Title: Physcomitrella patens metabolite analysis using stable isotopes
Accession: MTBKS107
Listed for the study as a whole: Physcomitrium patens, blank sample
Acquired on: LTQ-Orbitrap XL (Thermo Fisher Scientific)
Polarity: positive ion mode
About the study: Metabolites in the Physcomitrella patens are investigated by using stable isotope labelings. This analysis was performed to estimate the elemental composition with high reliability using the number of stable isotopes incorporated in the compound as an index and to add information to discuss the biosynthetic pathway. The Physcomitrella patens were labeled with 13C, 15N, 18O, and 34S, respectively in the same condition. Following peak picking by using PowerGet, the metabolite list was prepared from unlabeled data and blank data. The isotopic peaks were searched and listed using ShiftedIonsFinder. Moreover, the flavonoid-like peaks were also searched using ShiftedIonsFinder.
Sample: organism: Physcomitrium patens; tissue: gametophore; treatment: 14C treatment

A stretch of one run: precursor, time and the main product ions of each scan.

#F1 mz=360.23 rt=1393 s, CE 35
132.15 19
159.10 46
187.05 18
188.12 73
205.08 26
231.02 24
255.18 47
256.12 34
273.16 100
301.20 15

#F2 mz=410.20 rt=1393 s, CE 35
392.18 15
392.90 100
401.03 10

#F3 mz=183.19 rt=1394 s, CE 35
74.16 10
101.06 100
102.18 6

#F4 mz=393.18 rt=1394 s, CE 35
127.09 24
144.96 100
231.10 6
339.20 7
357.01 43
374.86 90

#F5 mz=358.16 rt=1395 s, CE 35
130.12 14
132.16 16
159.06 45
187.30 20
188.09 62
205.12 24
231.18 17
255.18 51
256.14 37
273.16 100

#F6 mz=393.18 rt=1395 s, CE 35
127.01 26
144.97 100
145.96 9
232.10 7
339.94 10
357.07 18
358.04 39
375.14 46
376.05 85
384.98 12

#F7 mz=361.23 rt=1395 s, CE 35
132.16 16
159.14 38
160.20 28
188.13 65
189.19 42
255.21 22
256.17 67
257.24 42
273.16 46
274.18 100

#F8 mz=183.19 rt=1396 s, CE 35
74.11 12
101.05 100
102.08 7

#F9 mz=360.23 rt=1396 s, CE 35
132.10 19
159.07 43
187.13 14
188.09 62
205.04 22
226.14 14
231.20 14
255.15 46
256.08 42
273.20 100

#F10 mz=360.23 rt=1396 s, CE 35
159.13 39
160.06 28
188.10 68
189.06 48
205.07 23
255.16 28
256.09 76
257.18 55
273.30 69
274.19 100

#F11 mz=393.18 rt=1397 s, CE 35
127.03 19
145.02 98
174.11 11
263.99 11
272.25 23
347.15 14
357.12 44
364.12 16
374.50 87
375.30 100

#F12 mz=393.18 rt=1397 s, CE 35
127.05 13
145.11 63
146.10 11
272.09 15
273.21 11
358.11 25
375.38 37
376.09 100
380.12 10
384.78 24

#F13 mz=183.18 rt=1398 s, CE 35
74.05 11
101.05 100
102.14 6

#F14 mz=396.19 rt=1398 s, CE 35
129.04 5
231.03 5
232.01 18
249.25 10
250.10 29
360.05 5
376.15 4
377.04 28
377.83 100

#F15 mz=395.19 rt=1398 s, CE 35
145.03 5
231.10 15
248.89 25
358.95 5
376.74 100

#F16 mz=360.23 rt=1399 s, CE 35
130.10 15
132.07 20
159.13 45
187.15 16
188.10 69
205.18 24
255.22 47
256.21 42
273.18 100
301.28 15

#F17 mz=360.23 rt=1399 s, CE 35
159.10 32
160.16 32
187.36 19
188.17 56
189.14 43
255.31 27
256.17 59
257.15 37
273.25 51
274.23 100

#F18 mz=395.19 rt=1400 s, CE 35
145.09 8
230.95 18
248.88 25
359.07 5
375.36 4
376.06 16
376.78 100

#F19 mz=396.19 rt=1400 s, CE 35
231.94 19
249.19 11
250.09 22
336.53 4
360.04 5
376.23 7
377.20 31
377.86 100
386.43 12
387.39 9

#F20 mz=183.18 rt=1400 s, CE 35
74.04 12
75.12 9
101.10 100
102.09 99

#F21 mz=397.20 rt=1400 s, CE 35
121.15 19
149.08 27
217.28 10
233.09 14
249.37 11
250.20 11
251.02 14
377.91 74
378.88 100
387.38 18

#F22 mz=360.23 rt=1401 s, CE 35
132.11 24
159.20 47
187.31 19
188.16 64
205.15 22
231.18 23
255.14 46
256.17 40
273.17 100
301.26 15

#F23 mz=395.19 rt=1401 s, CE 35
144.99 7
230.90 18
249.01 20
375.73 10
376.70 100

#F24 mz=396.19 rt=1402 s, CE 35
231.10 7
232.08 19
249.25 6
249.94 25
349.81 7
359.52 6
377.38 100
378.16 79
386.80 17
387.68 8

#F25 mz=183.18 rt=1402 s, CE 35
74.07 12
75.06 9
101.09 100
102.07 93

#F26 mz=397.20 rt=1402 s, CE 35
121.16 8
149.10 15
167.15 4
213.04 4
232.95 11
250.19 7
251.00 14
377.60 5
378.71 100
387.93 5

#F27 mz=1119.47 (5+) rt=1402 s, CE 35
1084.96 39
1085.78 42
1283.55 35
1332.79 40
1356.80 41
1357.46 49
1358.20 100
1362.00 43
1370.35 42
1373.77 39

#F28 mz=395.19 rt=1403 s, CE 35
127.10 5
145.00 11
231.05 13
248.92 21
358.07 5
359.02 4
375.54 7
376.65 100

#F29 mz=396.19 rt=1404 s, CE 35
213.10 14
214.20 16
231.42 11
232.12 10
249.31 11
250.04 19
376.65 12
377.75 100
386.49 17
387.16 22

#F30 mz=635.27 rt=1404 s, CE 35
480.31 4
498.14 5
617.21 100
